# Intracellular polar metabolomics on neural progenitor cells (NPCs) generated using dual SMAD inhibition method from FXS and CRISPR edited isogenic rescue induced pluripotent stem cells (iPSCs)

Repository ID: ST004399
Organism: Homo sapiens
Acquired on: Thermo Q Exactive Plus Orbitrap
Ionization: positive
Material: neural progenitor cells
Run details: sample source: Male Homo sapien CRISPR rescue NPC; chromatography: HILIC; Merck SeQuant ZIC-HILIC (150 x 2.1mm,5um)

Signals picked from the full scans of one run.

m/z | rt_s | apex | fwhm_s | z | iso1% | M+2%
276.118 | 471 | 1.3e5 | 9 | - | - | -
209.092 | 471 | 1.2e5 | 31 | - | - | -
688.111 | 471 | 1.2e5 | 7 | - | - | -
208.108 | 471 | 1.1e5 | 14 | - | - | -
119.085 | 471 | 1.0e5 | 31 | - | - | -
187.144 | 471 | 9.5e4 | 13 | - | - | -
126.091 | 471 | 9.4e4 | 13 | - | - | -
128.118 | 473 | 5.1e5 | 21 | - | - | -
359.155 | 473 | 4.7e5 | 16 | - | - | -
86.060 | 473 | 4.5e5 | 44 | - | - | -
102.092 | 473 | 4.5e5 | 75 | - | - | -
151.086 | 473 | 4.2e5 | 28 | - | - | -
89.108 | 473 | 3.9e5 | 30 | - | - | -
202.107 | 473 | 3.2e5 | 14 | - | - | -
252.137 | 473 | 2.9e5 | 17 | - | - | -
187.108 | 473 | 2.3e5 | 36 | - | - | -
154.097 | 473 | 2.2e5 | 23 | - | - | -
159.149 | 473 | 2.1e5 | 30 | - | - | -
166.134 | 473 | 2.1e5 | 28 | - | - | -
138.066 | 473 | 1.7e5 | 28 | - | - | -
247.106 | 473 | 1.6e5 | 27 | - | - | -
134.071 | 473 | 1.6e5 | 18 | - | - | -
163.086 | 473 | 1.4e5 | 30 | - | - | -
118.134 | 473 | 1.4e5 | 55 | - | - | -
212.212 | 473 | 1.4e5 | 30 | - | - | -
339.373 | 473 | 1.4e5 | 21 | - | - | -
184.144 | 473 | 1.3e5 | 27 | - | - | -
185.165 | 473 | 9.9e4 | 41 | - | - | -
160.181 | 473 | 9.5e4 | 10 | - | - | -
164.128 | 473 | 7.9e4 | 14 | - | - | -
291.118 | 474 | 4.9e5 | 14 | - | - | -
132.059 | 474 | 2.6e5 | 9 | - | - | -
198.123 | 474 | 1.9e5 | 57 | - | - | -
82.053 | 474 | 1.7e5 | 20 | - | - | -
168.113 | 474 | 1.6e5 | 31 | - | - | -
212.118 | 474 | 1.4e5 | 53 | - | - | -
183.149 | 474 | 1.4e5 | 16 | - | - | -
200.184 | 474 | 1.4e5 | 30 | - | - | -
141.051 | 474 | 1.2e5 | 14 | - | - | -
142.106 | 474 | 1.2e5 | 18 | - | - | -
166.097 | 476 | 6.0e5 | 30 | - | - | -
176.118 | 476 | 5.4e5 | 28 | - | - | -
220.108 | 476 | 5.1e5 | 20 | - | - | -
202.097 | 476 | 3.6e5 | 23 | - | - | -
179.118 | 476 | 3.4e5 | 30 | - | - | -
166.086 | 476 | 3.0e5 | 23 | - | - | -
202.180 | 476 | 2.7e5 | 41 | - | - | -
190.097 | 476 | 2.5e5 | 23 | - | - | -
136.087 | 476 | 2.3e5 | 24 | - | - | -
135.091 | 476 | 1.6e5 | 13 | - | - | -
131.081 | 476 | 1.6e5 | 17 | - | - | -
178.105 | 476 | 1.2e5 | 14 | - | - | -
175.086 | 476 | 1.2e5 | 28 | - | - | -
125.038 | 476 | 1.1e5 | 21 | - | - | -
140.068 | 477 | 3.0e5 | 27 | - | - | -
368.156 | 477 | 2.1e5 | 21 | - | - | -
87.079 | 477 | 2.0e5 | 13 | - | - | -
306.061 | 477 | 1.5e5 | 11 | - | - | -
182.092 | 477 | 1.4e5 | 27 | - | - | -
160.097 | 477 | 1.3e5 | 26 | - | - | -
169.133 | 477 | 1.1e5 | 21 | - | - | -
170.032 | 479 | 7.3e5 | 14 | - | - | -
284.079 | 479 | 5.8e5 | 16 | - | - | -
336.087 | 479 | 2.4e5 | 13 | - | - | -
72.056 | 479 | 2.3e5 | 9 | - | - | -
210.054 | 479 | 1.9e5 | 13 | - | - | -
181.028 | 479 | 1.2e5 | 9 | - | - | -
103.123 | 479 | 9.5e4 | 21 | - | - | -
105.111 | 480 | 7.2e5 | 17 | - | - | -
154.058 | 480 | 5.5e5 | 11 | - | - | -
263.146 | 480 | 4.5e5 | 9 | - | - | -
227.125 | 480 | 3.9e5 | 11 | - | - | -
152.022 | 480 | 3.8e5 | 14 | - | - | -
146.165 | 480 | 3.7e5 | 31 | - | - | -
203.052 | 480 | 2.9e5 | 13 | - | - | -
317.193 | 480 | 2.9e5 | 13 | - | - | -
115.050 | 480 | 2.7e5 | 14 | - | - | -
141.121 | 480 | 2.6e5 | 26 | - | - | -
331.111 | 480 | 2.4e5 | 18 | - | - | -
467.136 | 480 | 2.4e5 | 20 | - | - | -
249.155 | 480 | 2.4e5 | 10 | - | - | -
148.086 | 480 | 1.8e5 | 30 | - | - | -
178.097 | 480 | 1.8e5 | 16 | - | - | -
152.071 | 480 | 1.8e5 | 28 | - | - | -
222.112 | 480 | 1.3e5 | 27 | - | - | -
70.066 | 481 | 5.0e5 | 61 | - | - | -
132.087 | 481 | 4.2e5 | 14 | - | - | -
768.121 | 481 | 2.8e5 | 10 | - | - | -
268.186 | 481 | 2.0e5 | 26 | - | - | -
142.050 | 481 | 1.9e5 | 10 | - | - | -
231.097 | 481 | 1.8e5 | 46 | - | - | -
342.072 | 481 | 1.7e5 | 11 | - | - | -
112.112 | 481 | 1.6e5 | 20 | - | - | -
165.051 | 481 | 1.5e5 | 16 | - | - | -
124.041 | 481 | 1.5e5 | 24 | - | - | -
140.002 | 481 | 1.2e5 | 16 | - | - | -
320.091 | 483 | 3.0e5 | 14 | - | - | -
229.129 | 483 | 2.3e5 | 13 | - | - | -
160.060 | 483 | 1.7e5 | 13 | - | - | -
115.063 | 483 | 1.6e5 | 9 | - | - | -
124.076 | 483 | 1.2e5 | 58 | - | - | -
144.113 | 484 | 5.7e5 | 30 | - | - | -
340.153 | 484 | 4.1e5 | 11 | - | - | -
142.097 | 484 | 2.5e5 | 31 | - | - | -
295.041 | 484 | 2.0e5 | 7 | - | - | -
225.144 | 484 | 1.9e5 | 26 | - | - | -
222.181 | 484 | 1.7e5 | 53 | - | - | -
183.079 | 484 | 1.6e5 | 26 | - | - | -
146.129 | 484 | 1.6e5 | 7 | - | - | -
228.134 | 484 | 1.1e5 | 18 | - | - | -
128.118 | 486 | 6.3e5 | 10 | - | - | -
343.164 | 486 | 4.9e5 | 18 | - | - | -
201.123 | 486 | 3.6e5 | 20 | - | - | -
193.097 | 486 | 2.9e5 | 41 | - | - | -
142.134 | 486 | 2.7e5 | 57 | - | - | -
294.202 | 486 | 2.6e5 | 54 | - | - | -
195.106 | 486 | 1.8e5 | 38 | - | - | -
215.139 | 486 | 1.7e5 | 27 | - | - | -
213.142 | 486 | 1.6e5 | 26 | - | - | -
290.170 | 486 | 1.5e5 | 6 | - | - | -
132.115 | 486 | 1.5e5 | 9 | - | - | -
175.144 | 486 | 1.5e5 | 50 | - | - | -
211.107 | 487 | 6.0e5 | 27 | - | - | -
144.982 | 487 | 5.5e5 | 44 | - | - | -
217.129 | 487 | 4.5e5 | 10 | - | - | -
191.040 | 487 | 3.3e5 | 11 | - | - | -
129.071 | 487 | 2.7e5 | 7 | - | - | -
218.128 | 487 | 2.6e5 | 21 | - | - | -
278.065 | 487 | 2.2e5 | 11 | - | - | -
252.191 | 487 | 1.5e5 | 23 | - | - | -
135.091 | 487 | 1.1e5 | 6 | - | - | -
188.139 | 487 | 9.5e4 | 10 | - | - | -
191.186 | 489 | 3.5e5 | 31 | - | - | -
193.154 | 489 | 1.9e5 | 64 | - | - | -
140.070 | 489 | 1.8e5 | 37 | - | - | -
152.032 | 490 | 5.3e5 | 11 | - | - | -
686.097 | 490 | 5.2e5 | 17 | 1 | 31 | -
255.097 | 490 | 4.5e5 | 17 | - | - | -
185.032 | 490 | 4.2e5 | 18 | - | - | -
130.097 | 490 | 3.3e5 | 17 | - | - | -
170.058 | 490 | 2.9e5 | 14 | - | - | -
367.149 | 490 | 2.2e5 | 11 | - | - | -
119.118 | 490 | 2.0e5 | 38 | - | - | -
128.071 | 491 | 6.2e5 | 31 | - | - | -
111.044 | 491 | 2.3e5 | 67 | - | - | -
358.163 | 491 | 1.9e5 | 17 | - | - | -
154.086 | 491 | 1.4e5 | 43 | - | - | -
94.065 | 491 | 1.2e5 | 51 | - | - | -
80.050 | 493 | 7.0e5 | 18 | - | - | -
73.790 | 493 | 6.1e5 | 6 | - | - | -
79.042 | 493 | 4.7e5 | 14 | - | - | -
85.052 | 493 | 2.4e5 | 7 | - | - | -
276.119 | 493 | 2.3e5 | 14 | - | - | -
82.066 | 493 | 2.2e5 | 26 | - | - | -
132.149 | 493 | 2.1e5 | 57 | - | - | -
226.049 | 493 | 1.9e5 | 16 | - | - | -
210.072 | 493 | 1.8e5 | 17 | - | - | -
105.045 | 493 | 1.8e5 | 33 | - | - | -
91.054 | 493 | 1.5e5 | 30 | - | - | -
125.082 | 493 | 1.0e5 | 11 | - | - | -
85.029 | 494 | 6.6e5 | 18 | - | - | -
333.063 | 494 | 6.0e5 | 13 | - | - | -
126.022 | 494 | 4.4e5 | 13 | - | - | -
85.042 | 494 | 3.8e5 | 11 | - | - | -
206.024 | 494 | 3.3e5 | 16 | - | - | -
95.013 | 494 | 2.4e5 | 11 | - | - | -
374.214 | 494 | 2.4e5 | 13 | - | - | -
524.057 | 494 | 2.2e5 | 14 | - | - | -
331.092 | 494 | 2.1e5 | 14 | - | - | -
223.165 | 494 | 2.1e5 | 31 | - | - | -
315.114 | 494 | 2.0e5 | 16 | - | - | -
172.097 | 494 | 1.9e5 | 35 | - | - | -
286.150 | 494 | 1.7e5 | 7 | - | - | -
236.139 | 494 | 1.6e5 | 37 | - | - | -
83.050 | 494 | 1.6e5 | 21 | - | - | -
724.082 | 494 | 1.5e5 | 16 | - | - | -
122.071 | 494 | 1.4e5 | 27 | - | - | -
97.029 | 494 | 1.3e5 | 20 | - | - | -
279.159 | 494 | 1.2e5 | 24 | - | - | -
118.123 | 494 | 1.1e5 | 23 | - | - | -
542.067 | 496 | 7.4e5 | 14 | 1 | 20 | -
112.039 | 496 | 4.9e5 | 14 | - | - | -
110.060 | 496 | 4.8e5 | 45 | - | - | -
173.092 | 496 | 4.3e5 | 18 | - | - | -
147.019 | 496 | 3.8e5 | 11 | - | - | -
147.059 | 496 | 3.8e5 | 8 | - | - | -
225.053 | 496 | 3.6e5 | 21 | - | - | -
428.036 | 496 | 3.5e5 | 10 | - | - | -
107.061 | 496 | 3.1e5 | 33 | - | - | -
85.051 | 496 | 1.3e5 | 11 | - | - | -
184.108 | 496 | 1.1e5 | 20 | - | - | -
345.213 | 497 | 7.0e5 | 18 | - | - | -
130.064 | 497 | 4.1e5 | 13 | - | - | -
98.060 | 497 | 3.6e5 | 13 | - | - | -
207.076 | 497 | 3.1e5 | 11 | - | - | -
130.038 | 497 | 3.1e5 | 17 | - | - | -
130.059 | 497 | 2.9e5 | 20 | - | - | -
208.108 | 497 | 2.4e5 | 21 | - | - | -
210.123 | 497 | 2.1e5 | 51 | - | - | -
372.318 | 497 | 1.9e5 | 33 | - | - | -
184.144 | 497 | 1.6e5 | 10 | - | - | -
174.127 | 497 | 1.4e5 | 30 | - | - | -
385.172 | 497 | 1.0e5 | 10 | - | - | -
103.087 | 498 | 6.8e5 | 17 | - | - | -
225.087 | 498 | 4.2e5 | 16 | - | - | -
84.048 | 498 | 4.0e5 | 11 | - | - | -
238.118 | 498 | 3.8e5 | 8 | - | - | -
130.039 | 498 | 3.2e5 | 16 | - | - | -
265.165 | 498 | 2.9e5 | 11 | - | - | -
304.161 | 498 | 2.8e5 | 13 | - | - | -
239.102 | 498 | 2.7e5 | 16 | - | - | -
243.097 | 498 | 2.2e5 | 13 | - | - | -
196.144 | 498 | 1.9e5 | 37 | - | - | -
189.123 | 498 | 1.9e5 | 10 | - | - | -
342.166 | 498 | 1.8e5 | 13 | - | - | -
139.050 | 498 | 1.6e5 | 31 | - | - | -
125.038 | 498 | 1.2e5 | 20 | - | - | -
213.094 | 498 | 1.1e5 | 11 | - | - | -
259.092 | 498 | 9.4e4 | 7 | - | - | -
289.186 | 500 | 6.3e5 | 23 | - | - | -
87.056 | 500 | 6.0e5 | 14 | - | - | -
132.102 | 500 | 3.5e5 | 37 | - | - | -
512.282 | 500 | 3.3e5 | 10 | - | - | -
244.165 | 500 | 3.2e5 | 28 | - | - | -
264.191 | 500 | 2.9e5 | 45 | - | - | -
272.171 | 500 | 2.8e5 | 20 | - | - | -
180.113 | 500 | 2.7e5 | 26 | - | - | -
190.118 | 500 | 2.7e5 | 13 | - | - | -
179.064 | 500 | 1.8e5 | 14 | - | - | -
222.196 | 500 | 1.3e5 | 23 | - | - | -
250.176 | 500 | 1.2e5 | 16 | - | - | -
252.048 | 500 | 1.1e5 | 9 | - | - | -
126.074 | 500 | 1.0e5 | 16 | - | - | -
261.155 | 500 | 9.1e4 | 6 | - | - | -
576.192 | 501 | 5.4e5 | 7 | - | - | -
381.079 | 501 | 4.4e5 | 9 | - | - | -
116.034 | 501 | 2.6e5 | 11 | - | - | -
255.155 | 501 | 1.9e5 | 13 | - | - | -
268.186 | 501 | 1.6e5 | 20 | - | - | -
381.224 | 501 | 1.6e5 | 9 | - | - | -
190.050 | 501 | 1.3e5 | 10 | - | - | -
164.070 | 501 | 1.1e5 | 9 | - | - | -
157.061 | 501 | 1.1e5 | 10 | - | - | -
209.092 | 501 | 1.1e5 | 18 | - | - | -
147.149 | 501 | 9.7e4 | 13 | - | - | -
248.233 | 501 | 9.0e4 | 9 | - | - | -
226.071 | 501 | 8.8e4 | 18 | - | - | -
150.102 | 501 | 8.5e4 | 10 | - | - | -
456.244 | 503 | 3.7e5 | 20 | - | - | -
172.060 | 503 | 3.0e5 | 9 | - | - | -
360.149 | 503 | 3.0e5 | 10 | - | - | -
344.065 | 503 | 2.2e5 | 14 | - | - | -
409.230 | 503 | 2.1e5 | 13 | - | - | -
127.039 | 503 | 2.0e5 | 11 | - | - | -
416.373 | 503 | 1.4e5 | 24 | - | - | -
329.193 | 503 | 1.4e5 | 20 | - | - | -
233.076 | 503 | 1.3e5 | 7 | - | - | -
235.634 | 503 | 1.2e5 | 11 | - | - | -
145.050 | 503 | 1.1e5 | 11 | - | - | -
215.223 | 503 | 1.1e5 | 11 | - | - | -
345.126 | 503 | 1.1e5 | 6 | - | - | -
253.147 | 503 | 1.1e5 | 9 | - | - | -
258.144 | 503 | 1.0e5 | 10 | - | - | -
117.066 | 503 | 9.6e4 | 13 | - | - | -
247.106 | 503 | 9.3e4 | 14 | - | - | -
190.071 | 504 | 6.5e5 | 11 | - | - | -
246.181 | 504 | 4.8e5 | 13 | - | - | -
222.043 | 504 | 1.9e5 | 9 | - | - | -
358.218 | 504 | 1.8e5 | 44 | - | - | -
166.086 | 504 | 1.6e5 | 16 | - | - | -
98.072 | 504 | 1.3e5 | 21 | - | - | -
72.045 | 504 | 1.1e5 | 16 | - | - | -
151.096 | 504 | 1.1e5 | 16 | - | - | -
108.045 | 504 | 8.7e4 | 10 | - | - | -
231.097 | 504 | 7.8e4 | 16 | - | - | -
280.186 | 505 | 5.8e5 | 23 | 1 | 13 | -
181.097 | 505 | 4.5e5 | 23 | - | - | -
163.086 | 505 | 2.0e5 | 17 | - | - | -
199.107 | 505 | 2.0e5 | 43 | - | - | -
204.134 | 505 | 1.9e5 | 14 | - | - | -
161.165 | 505 | 1.5e5 | 23 | - | - | -
197.092 | 505 | 1.3e5 | 20 | - | - | -
239.160 | 505 | 1.2e5 | 16 | - | - | -
124.041 | 505 | 1.1e5 | 10 | - | - | -
119.084 | 505 | 1.0e5 | 16 | - | - | -
212.053 | 505 | 9.7e4 | 6 | - | - | -
185.128 | 505 | 9.5e4 | 10 | - | - | -
194.092 | 505 | 8.9e4 | 14 | - | - | -
195.076 | 505 | 8.4e4 | 17 | - | - | -
174.102 | 505 | 7.8e4 | 11 | - | - | -
178.134 | 507 | 3.2e5 | 24 | - | - | -
167.081 | 507 | 2.2e5 | 45 | - | - | -
276.155 | 507 | 1.7e5 | 16 | - | - | -
237.087 | 507 | 1.6e5 | 18 | - | - | -
73.077 | 507 | 1.6e5 | 17 | - | - | -
150.055 | 507 | 7.8e4 | 11 | - | - | -
146.980 | 508 | 2.5e5 | 45 | - | - | -
352.054 | 508 | 2.0e5 | 13 | - | - | -
290.170 | 508 | 1.6e5 | 14 | - | - | -
140.082 | 508 | 1.3e5 | 26 | - | - | -
167.154 | 508 | 1.2e5 | 20 | - | - | -
181.133 | 508 | 1.1e5 | 11 | - | - | -
240.180 | 508 | 1.1e5 | 18 | - | - | -
112.076 | 508 | 1.0e5 | 21 | - | - | -
538.250 | 510 | 1.4e5 | 9 | - | - | -
118.082 | 510 | 1.3e5 | 14 | - | - | -
214.155 | 510 | 8.1e4 | 9 | - | - | -
165.102 | 511 | 7.2e5 | 21 | - | - | -
372.151 | 511 | 4.4e5 | 16 | - | - | -
162.102 | 511 | 1.6e5 | 17 | - | - | -
671.334 | 511 | 1.5e5 | 11 | - | - | -
301.186 | 511 | 1.4e5 | 14 | - | - | -
146.129 | 511 | 1.4e5 | 26 | - | - | -
408.050 | 511 | 1.1e5 | 7 | - | - | -
170.081 | 511 | 1.1e5 | 14 | - | - | -
204.123 | 511 | 1.0e5 | 14 | - | - | -
284.196 | 511 | 9.9e4 | 9 | - | - | -
378.180 | 511 | 6.7e4 | 9 | - | - | -
245.059 | 513 | 7.5e5 | 11 | - | - | -
128.118 | 513 | 6.5e5 | 31 | - | - | -
182.129 | 513 | 4.8e5 | 26 | - | - | -
615.174 | 513 | 4.1e5 | 9 | - | - | -
162.022 | 513 | 3.8e5 | 10 | - | - | -
183.113 | 513 | 3.0e5 | 24 | - | - | -
386.068 | 513 | 2.9e5 | 10 | - | - | -
637.157 | 513 | 2.6e5 | 10 | - | - | -
167.118 | 513 | 2.5e5 | 20 | - | - | -
197.128 | 513 | 2.4e5 | 14 | - | - | -
142.032 | 513 | 2.3e5 | 13 | - | - | -
316.189 | 513 | 1.9e5 | 23 | - | - | -
659.140 | 513 | 1.8e5 | 7 | - | - | -
166.134 | 513 | 1.7e5 | 21 | - | - | -
76.022 | 513 | 1.6e5 | 7 | - | - | -
163.006 | 513 | 1.6e5 | 9 | - | - | -
653.121 | 513 | 1.5e5 | 7 | - | - | -
77.022 | 513 | 1.4e5 | 11 | - | - | -
254.161 | 513 | 1.4e5 | 16 | - | - | -
164.128 | 513 | 1.1e5 | 9 | - | - | -
121.076 | 513 | 1.0e5 | 14 | - | - | -
222.123 | 513 | 9.2e4 | 14 | - | - | -
361.172 | 513 | 9.1e4 | 7 | - | - | -
186.196 | 513 | 8.7e4 | 7 | - | - | -
127.106 | 513 | 8.6e4 | 13 | - | - | -
233.059 | 514 | 5.9e5 | 13 | - | - | -
568.184 | 514 | 3.1e5 | 13 | - | - | -
290.080 | 514 | 2.2e5 | 10 | - | - | -
100.022 | 514 | 1.7e5 | 11 | - | - | -
200.184 | 514 | 1.5e5 | 24 | - | - | -
91.054 | 514 | 1.5e5 | 13 | - | - | -
156.149 | 514 | 1.1e5 | 20 | - | - | -
273.108 | 514 | 1.1e5 | 18 | - | - | -
168.113 | 514 | 1.1e5 | 16 | - | - | -
175.086 | 514 | 1.0e5 | 16 | - | - | -
249.144 | 514 | 7.5e4 | 9 | - | - | -
519.178 | 515 | 4.9e5 | 10 | - | - | -
302.134 | 515 | 4.6e5 | 8 | - | - | -
158.129 | 515 | 3.3e5 | 30 | - | - | -
384.114 | 515 | 3.3e5 | 10 | - | - | -
266.123 | 515 | 2.8e5 | 10 | - | - | -
183.079 | 515 | 2.5e5 | 7 | - | - | -
152.049 | 515 | 2.0e5 | 10 | - | - | -
391.193 | 515 | 1.8e5 | 10 | - | - | -
227.102 | 515 | 1.5e5 | 8 | - | - | -
161.128 | 515 | 1.3e5 | 23 | - | - | -
152.070 | 515 | 1.2e5 | 17 | - | - | -
310.175 | 515 | 1.2e5 | 9 | - | - | -
246.079 | 515 | 1.2e5 | 13 | - | - | -
204.086 | 515 | 1.1e5 | 21 | - | - | -
241.154 | 515 | 8.6e4 | 17 | - | - | -
245.113 | 517 | 7.5e5 | 10 | - | - | -
239.106 | 517 | 7.1e5 | 21 | - | - | -
264.101 | 517 | 5.2e5 | 10 | - | - | -
252.107 | 517 | 4.3e5 | 8 | - | - | -
333.177 | 517 | 3.7e5 | 7 | - | - | -
206.025 | 517 | 3.6e5 | 10 | - | - | -
226.037 | 517 | 3.4e5 | 8 | - | - | -
198.052 | 517 | 2.2e5 | 6 | - | - | -
214.099 | 517 | 1.9e5 | 11 | - | - | -
277.061 | 517 | 1.9e5 | 11 | - | - | -
240.086 | 517 | 1.9e5 | 8 | - | - | -
148.002 | 517 | 1.9e5 | 7 | - | - | -
218.113 | 517 | 1.6e5 | 23 | - | - | -
136.021 | 517 | 1.1e5 | 20 | - | - | -
190.097 | 517 | 1.1e5 | 16 | - | - | -
175.107 | 517 | 1.0e5 | 11 | - | - | -
189.159 | 517 | 1.0e5 | 18 | - | - | -
310.114 | 517 | 7.6e4 | 10 | - | - | -
179.154 | 518 | 6.6e5 | 13 | - | - | -
470.143 | 518 | 2.6e5 | 8 | - | - | -
246.156 | 518 | 2.1e5 | 13 | - | - | -
158.096 | 518 | 2.0e5 | 155 | - | - | -
333.060 | 518 | 1.7e5 | 8 | - | - | -
212.212 | 518 | 1.2e5 | 23 | - | - | -
513.139 | 520 | 6.2e5 | 7 | - | - | -
251.096 | 520 | 4.3e5 | 24 | - | - | -
131.047 | 520 | 4.1e5 | 10 | - | - | -
176.055 | 520 | 3.9e5 | 13 | - | - | -
220.081 | 520 | 3.7e5 | 11 | - | - | -
329.148 | 520 | 2.7e5 | 6 | - | - | -
227.034 | 520 | 2.2e5 | 11 | - | - | -
